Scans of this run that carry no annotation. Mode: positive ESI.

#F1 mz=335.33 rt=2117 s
  111.1382[129]
  121.0460[48]
  123.1066[216]
  125.1297[95]
  139.1073[56]
  149.1476[107]
  153.0336[41]
  163.1638[64]
  165.1393[93]
  167.1666[292]
  177.2060[108]
  179.1526[46]
  191.1666[346]
  193.1743[64]
  205.2368[68]
  219.2257[53]
  233.2630[87]
  251.3181[45]
  317.3585[999]

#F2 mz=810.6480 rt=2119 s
  338.3530[97]
  417.2371[116]
  473.3322[999]
  625.5953[180]

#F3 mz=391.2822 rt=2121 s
  71.1016[128]
  113.1010[340]
  149.0119[999]
  167.0131[220]
  261.0685[170]
  279.1314[934]
  373.3710[139]

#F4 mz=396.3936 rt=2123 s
  109.1139[47]
  151.1834[45]
  165.1083[45]
  192.2064[42]
  310.3158[42]
  323.3130[93]
  327.2787[160]
  338.3461[48]
  350.3429[59]
  351.3770[49]
  352.4208[78]
  354.3890[286]
  360.3667[162]
  368.4034[279]
  378.3550[999]
  379.3047[144]

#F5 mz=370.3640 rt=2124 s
  314.3893[281]
  323.4014[64]
  324.3987[57]
  325.4029[47]
  334.3817[82]
  335.4121[166]
  352.4184[999]
  353.3672[96]

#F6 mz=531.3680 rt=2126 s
  403.3967[64]
  409.3083[53]
  447.3780[63]
  457.4304[103]
  471.4571[42]
  473.3698[123]
  474.4073[145]
  475.3557[931]
  486.5131[59]
  495.7203[107]
  513.5116[999]

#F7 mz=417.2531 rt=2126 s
  305.1290[256]
  361.1914[999]
  417.2539[108]

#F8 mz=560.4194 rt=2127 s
  220.1468[87]
  227.2374[63]
  256.2146[61]
  322.2089[46]
  417.3739[149]
  420.3828[135]
  433.3785[45]
  441.3513[79]
  444.4417[55]
  446.4066[69]
  447.4043[147]
  448.4660[115]
  473.3460[978]
  474.4955[65]
  475.8495[176]
  476.5393[107]
  484.4333[47]
  487.3762[72]
  497.6748[46]
  502.4673[139]
  504.3655[564]
  515.4289[204]
  525.5656[165]
  528.4716[83]
  541.4290[296]
  542.4639[999]
  543.4211[815]
  544.3040[44]

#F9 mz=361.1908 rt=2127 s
  249.0667[284]
  250.0699[112]
  305.1289[903]
  306.1324[593]
  361.1913[999]

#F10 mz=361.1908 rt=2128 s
  305.1208[626]
  306.1254[999]

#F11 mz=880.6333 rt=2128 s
  199.1687[119]
  227.1998[999]
  255.2311[129]

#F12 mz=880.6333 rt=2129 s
  199.1661[88]
  227.1795[999]
  255.2322[210]
  283.2379[66]
  487.2967[54]
  793.5352[41]
  863.0627[46]
  863.7074[168]

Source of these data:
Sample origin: Homo sapiens
MS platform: LTQ Orbitrap Velos
Study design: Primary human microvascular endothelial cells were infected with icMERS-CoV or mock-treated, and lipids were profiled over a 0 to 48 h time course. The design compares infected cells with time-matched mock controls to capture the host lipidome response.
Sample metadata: time: 12 h; extract: MPLEx chloroform phase (lipids); material: primary human microvascular endothelial cells; method: lipidomics, positive mode, HSS T3 column, LTQ Orbitrap Velos; treatment: mock infection
Title: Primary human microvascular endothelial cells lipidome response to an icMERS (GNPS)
